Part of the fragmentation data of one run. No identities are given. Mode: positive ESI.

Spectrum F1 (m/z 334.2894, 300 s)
155.107: 421, 209.869: 455, 225.877: 463,
239.978: 471, 277.128: 438, 280.156: 504,
289.172: 521, 303.221: 455, 316.282: 1000,
317.286: 801

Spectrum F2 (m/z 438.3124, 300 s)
139.055: 893, 141.092: 875, 164.048: 911,
226.230: 875, 227.168: 858, 261.034: 858,
277.717: 768, 315.164: 750, 327.655: 1000,
422.272: 750

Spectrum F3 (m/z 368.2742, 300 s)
110.064: 737, 161.097: 807, 179.110: 790,
229.128: 842, 269.079: 754, 298.155: 1000,
314.144: 754, 335.115: 877, 359.120: 1000,
366.142: 790

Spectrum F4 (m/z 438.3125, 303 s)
75.032: 246, 119.084: 232, 123.041: 242,
248.117: 246, 303.169: 232, 351.206: 223,
434.784: 228, 435.104: 261, 436.313: 322,
438.316: 1000

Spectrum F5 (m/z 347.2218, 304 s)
193.159: 766, 218.170: 719, 235.217: 953,
253.269: 781, 269.134: 828, 285.209: 797,
287.186: 766, 337.019: 766, 345.213: 1000,
345.278: 969

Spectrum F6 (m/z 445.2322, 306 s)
121.101: 485, 125.094: 456, 171.137: 1000,
179.038: 573, 276.146: 485, 300.054: 505,
427.258: 777, 434.761: 466, 435.254: 543,
442.754: 573

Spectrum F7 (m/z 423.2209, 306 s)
77.875: 160, 133.084: 169, 171.136: 212,
219.114: 166, 223.163: 175, 296.202: 160,
384.653: 172, 412.230: 169, 421.264: 320,
423.226: 1000

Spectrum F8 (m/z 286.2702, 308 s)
113.061: 195, 146.115: 231, 154.023: 186,
180.025: 276, 193.995: 222, 250.187: 195,
268.263: 1000, 269.199: 190, 269.268: 353,
286.274: 747

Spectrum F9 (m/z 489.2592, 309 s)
212.821: 833, 232.017: 742, 279.850: 818,
295.197: 788, 373.291: 758, 389.713: 712,
407.272: 758, 458.785: 878, 481.220: 969,
487.289: 1000

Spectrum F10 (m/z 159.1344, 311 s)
114.953: 622, 146.079: 1000, 159.136: 595

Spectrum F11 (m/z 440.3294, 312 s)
152.953: 1000, 175.145: 797, 197.084: 829,
197.135: 797, 284.121: 797, 300.037: 860,
325.953: 829, 429.732: 860, 438.199: 844,
438.226: 797

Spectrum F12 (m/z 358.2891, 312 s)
115.091: 577, 139.069: 564, 193.134: 667,
227.123: 641, 253.222: 551, 264.123: 590,
299.224: 1000, 300.241: 692, 339.060: 615,
356.206: 500

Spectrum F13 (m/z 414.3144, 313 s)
119.086: 66, 168.103: 67, 227.147: 67,
275.145: 63, 298.151: 67, 301.145: 66,
302.082: 67, 315.178: 81, 399.231: 96,
414.320: 1000

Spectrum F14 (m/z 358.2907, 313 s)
98.054: 762, 128.891: 698, 133.896: 762,
223.169: 682, 278.174: 762, 305.255: 698,
329.885: 698, 345.685: 1000, 350.699: 841,
356.255: 809

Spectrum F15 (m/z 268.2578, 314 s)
97.028: 736, 131.003: 1000, 139.111: 569,
145.103: 681, 176.999: 695, 194.134: 569,
194.975: 764, 207.136: 569, 263.202: 889,
266.148: 820

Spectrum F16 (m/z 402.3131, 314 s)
96.089: 353, 107.967: 320, 109.066: 314,
122.102: 373, 132.112: 346, 163.030: 314,
270.244: 536, 286.130: 373, 361.136: 379,
402.316: 1000

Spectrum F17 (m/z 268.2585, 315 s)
124.056: 500, 135.119: 697, 148.933: 485,
149.899: 697, 169.052: 818, 225.823: 1000,
249.115: 712, 249.145: 682, 250.121: 667,
266.291: 545

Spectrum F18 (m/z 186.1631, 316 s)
100.987: 144, 110.068: 86, 136.027: 127,
136.104: 175, 141.956: 195, 142.120: 171,
145.089: 123, 151.081: 178, 156.145: 185,
186.167: 1000

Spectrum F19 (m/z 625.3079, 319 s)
437.194: 143, 453.510: 164, 462.335: 146,
606.427: 183, 608.581: 175, 608.954: 156,
622.353: 474, 622.855: 358, 623.337: 208,
625.317: 1000

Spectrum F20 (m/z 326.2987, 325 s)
123.105: 549, 192.974: 571, 207.251: 505,
209.043: 527, 259.057: 571, 264.962: 517,
268.257: 945, 269.167: 604, 285.283: 736,
308.296: 1000

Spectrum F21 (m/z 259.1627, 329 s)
161.087: 328, 163.063: 281, 189.169: 367,
206.115: 375, 223.049: 351, 225.046: 328,
238.221: 367, 256.854: 328, 257.102: 320,
257.251: 1000

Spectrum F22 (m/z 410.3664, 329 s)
175.111: 1000, 292.260: 729, 308.298: 848,
308.777: 712, 314.175: 865, 316.717: 966,
333.779: 813, 352.079: 949, 367.697: 865,
391.062: 796

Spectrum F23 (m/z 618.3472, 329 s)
298.935: 468, 361.219: 427, 415.232: 1000,
416.269: 516, 429.254: 508, 573.992: 444,
582.352: 492, 599.337: 532, 615.280: 436,
615.352: 516

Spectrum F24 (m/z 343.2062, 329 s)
235.088: 311, 242.240: 273, 308.289: 1000,
309.282: 541, 323.156: 342, 326.297: 503,
327.291: 317, 327.325: 280, 341.149: 280,
341.233: 286

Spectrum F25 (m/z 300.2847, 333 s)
173.105: 78, 239.223: 59, 252.270: 282,
264.266: 102, 268.087: 60, 272.235: 60,
282.280: 1000, 283.281: 216, 293.172: 65,
300.285: 81

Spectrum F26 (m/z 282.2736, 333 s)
131.003: 746, 162.957: 1000, 176.888: 905,
207.177: 715, 228.210: 889, 229.215: 857,
238.922: 698, 239.045: 651, 263.167: 810,
263.218: 746

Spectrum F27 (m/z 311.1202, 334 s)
109.108: 1000, 124.125: 797, 128.983: 667,
166.104: 811, 183.133: 637, 209.048: 594,
249.190: 783, 251.066: 667, 290.697: 608,
291.196: 855

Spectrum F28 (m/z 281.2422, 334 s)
91.055: 818, 114.101: 1000, 124.074: 927,
137.130: 782, 166.081: 836, 193.156: 945,
207.178: 800, 221.024: 836, 265.256: 800,
279.194: 818

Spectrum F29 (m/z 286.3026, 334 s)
133.059: 864, 137.009: 678, 144.101: 610,
147.083: 678, 161.120: 746, 172.976: 678,
180.081: 1000, 233.006: 746, 263.034: 576,
267.205: 559

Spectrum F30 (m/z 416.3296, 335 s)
78.931: 662, 119.085: 662, 129.078: 730,
146.970: 744, 203.109: 716, 279.154: 744,
379.282: 865, 383.752: 744, 413.298: 730,
414.363: 1000

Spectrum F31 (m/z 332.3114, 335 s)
90.911: 151, 105.030: 139, 105.065: 136,
126.099: 142, 131.005: 175, 281.236: 145,
287.118: 151, 296.295: 163, 312.843: 151,
332.312: 1000

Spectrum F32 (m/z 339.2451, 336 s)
125.134: 186, 221.152: 144, 281.167: 154,
286.235: 150, 299.166: 307, 305.109: 150,
317.183: 180, 324.274: 199, 337.107: 1000,
339.248: 425

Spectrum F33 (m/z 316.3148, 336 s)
84.089: 741, 91.053: 553, 111.117: 624,
149.061: 1000, 155.107: 694, 279.239: 588,
281.177: 659, 296.279: 612, 299.245: 588,
305.686: 576

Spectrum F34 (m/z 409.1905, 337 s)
146.103: 806, 219.144: 694, 225.109: 661,
244.161: 694, 279.161: 694, 330.164: 839,
376.261: 871, 392.154: 726, 393.253: 1000,
407.229: 887

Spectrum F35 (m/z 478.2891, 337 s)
195.011: 531, 216.053: 521, 245.082: 479,
293.217: 500, 306.285: 510, 337.270: 1000,
338.270: 612, 349.068: 521, 359.244: 510,
441.259: 500

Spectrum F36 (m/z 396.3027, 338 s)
137.130: 941, 201.936: 823, 276.170: 823,
302.137: 1000, 305.185: 843, 311.117: 804,
345.178: 784, 363.257: 823, 371.719: 980,
379.319: 804

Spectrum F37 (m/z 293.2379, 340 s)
92.866: 113, 160.133: 1000, 160.161: 113,
161.141: 123, 175.119: 113, 221.110: 133,
275.168: 128, 284.161: 118, 290.161: 133,
291.155: 130

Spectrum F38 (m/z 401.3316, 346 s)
106.075: 50, 216.940: 51, 245.142: 48,
265.237: 48, 281.247: 146, 282.279: 1000,
283.285: 206, 341.260: 64, 398.335: 66,
399.332: 302

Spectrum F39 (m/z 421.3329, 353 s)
115.091: 965, 218.167: 1000, 227.120: 724,
259.137: 793, 280.163: 724, 296.295: 724,
318.284: 914, 337.176: 845, 337.223: 897,
419.274: 724

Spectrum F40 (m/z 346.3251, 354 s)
111.989: 186, 131.085: 172, 156.105: 149,
183.120: 166, 190.870: 162, 255.236: 162,
273.066: 206, 298.303: 159, 328.321: 318,
346.329: 1000

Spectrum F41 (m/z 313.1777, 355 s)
91.051: 697, 135.045: 606, 140.998: 818,
160.131: 818, 161.092: 697, 194.919: 834,
246.137: 818, 282.279: 652, 296.298: 621,
311.172: 1000

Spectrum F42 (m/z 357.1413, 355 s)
269.255: 191, 296.289: 148, 314.191: 198,
315.200: 150, 332.195: 262, 333.190: 191,
337.161: 173, 338.343: 280, 355.151: 293,
357.143: 1000

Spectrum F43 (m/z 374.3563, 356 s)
102.098: 92, 183.993: 109, 218.193: 100,
253.213: 249, 313.238: 90, 335.690: 88,
336.164: 125, 356.229: 98, 372.176: 98,
374.362: 1000

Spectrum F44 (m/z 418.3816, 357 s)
89.055: 463, 100.035: 484, 130.075: 548,
149.018: 579, 154.923: 516, 210.175: 632,
277.710: 495, 312.328: 1000, 394.197: 590,
401.254: 495

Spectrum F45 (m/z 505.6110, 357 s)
129.087: 600, 355.178: 589, 365.206: 578,
369.122: 778, 400.381: 844, 400.393: 855,
401.393: 1000, 498.311: 633, 503.335: 589,
503.597: 722

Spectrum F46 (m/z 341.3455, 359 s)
95.050: 591, 185.110: 1000, 187.029: 591,
240.230: 667, 265.084: 818, 297.272: 546,
323.242: 667, 326.222: 939, 327.187: 576,
339.233: 728

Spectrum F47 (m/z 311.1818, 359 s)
91.053: 734, 99.117: 766, 112.124: 703,
163.071: 797, 168.183: 1000, 179.105: 766,
200.866: 906, 241.188: 672, 264.139: 734,
275.195: 750

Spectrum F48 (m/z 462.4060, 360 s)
287.192: 887, 312.321: 758, 325.127: 726,
341.299: 758, 353.308: 758, 357.168: 774,
379.072: 952, 429.306: 758, 459.253: 1000,
459.911: 968

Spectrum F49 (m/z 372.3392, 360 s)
129.055: 412, 181.103: 456, 253.221: 1000,
265.246: 386, 266.048: 386, 336.323: 579,
337.300: 482, 345.191: 518, 348.161: 404,
370.238: 474

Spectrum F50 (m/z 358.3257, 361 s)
81.868: 543, 199.975: 606, 202.097: 606,
238.995: 553, 269.250: 1000, 270.258: 511,
286.268: 468, 323.263: 447, 340.315: 798,
351.127: 596

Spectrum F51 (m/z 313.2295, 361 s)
107.051: 762, 127.098: 921, 133.081: 778,
149.052: 809, 163.821: 904, 209.054: 921,
263.124: 1000, 267.175: 730, 311.114: 714,
311.275: 714

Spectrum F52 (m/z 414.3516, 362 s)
185.086: 645, 201.080: 764, 247.203: 632,
254.188: 632, 311.697: 1000, 335.176: 711,
355.151: 790, 371.151: 961, 380.772: 776,
412.346: 711

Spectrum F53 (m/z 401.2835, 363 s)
107.082: 826, 162.962: 857, 256.013: 730,
281.240: 873, 283.264: 1000, 341.248: 762,
355.197: 985, 398.722: 873, 399.174: 762,
399.353: 937

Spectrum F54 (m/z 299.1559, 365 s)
142.034: 820, 153.088: 918, 195.139: 1000,
197.960: 787, 202.055: 918, 224.834: 722,
229.029: 771, 236.093: 820, 257.249: 853,
268.129: 837

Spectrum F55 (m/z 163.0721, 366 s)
107.071: 267, 115.949: 200, 121.966: 280,
140.981: 307, 145.077: 373, 146.080: 267,
146.105: 227, 161.109: 1000, 163.075: 300

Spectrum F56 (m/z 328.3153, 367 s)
179.153: 116, 227.177: 114, 267.270: 106,
280.293: 168, 285.111: 99, 294.694: 123,
310.310: 1000, 311.311: 196, 312.319: 159,
317.695: 103

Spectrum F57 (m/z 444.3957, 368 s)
121.099: 479, 171.107: 410, 173.149: 419,
199.087: 487, 247.081: 410, 271.087: 487,
305.186: 427, 313.710: 436, 437.739: 427,
442.240: 1000

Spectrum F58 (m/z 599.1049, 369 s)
155.092: 983, 194.056: 836, 229.215: 869,
306.167: 852, 327.212: 902, 396.230: 902,
455.211: 836, 569.082: 852, 578.143: 869,
595.520: 1000

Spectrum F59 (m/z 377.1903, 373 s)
108.056: 173, 112.132: 251, 223.062: 181,
231.114: 210, 247.180: 184, 289.131: 221,
297.242: 1000, 298.245: 266, 299.235: 162,
311.254: 170

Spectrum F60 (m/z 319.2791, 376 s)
133.080: 363, 147.122: 314, 151.096: 476,
152.097: 371, 159.115: 306, 160.131: 387,
274.139: 379, 299.265: 347, 317.208: 1000,
317.287: 347

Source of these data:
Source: Homo sapiens
MS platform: maXis
Material: skin swab
Extract: ethanol-water (1:1)
Clinical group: healthy
Method: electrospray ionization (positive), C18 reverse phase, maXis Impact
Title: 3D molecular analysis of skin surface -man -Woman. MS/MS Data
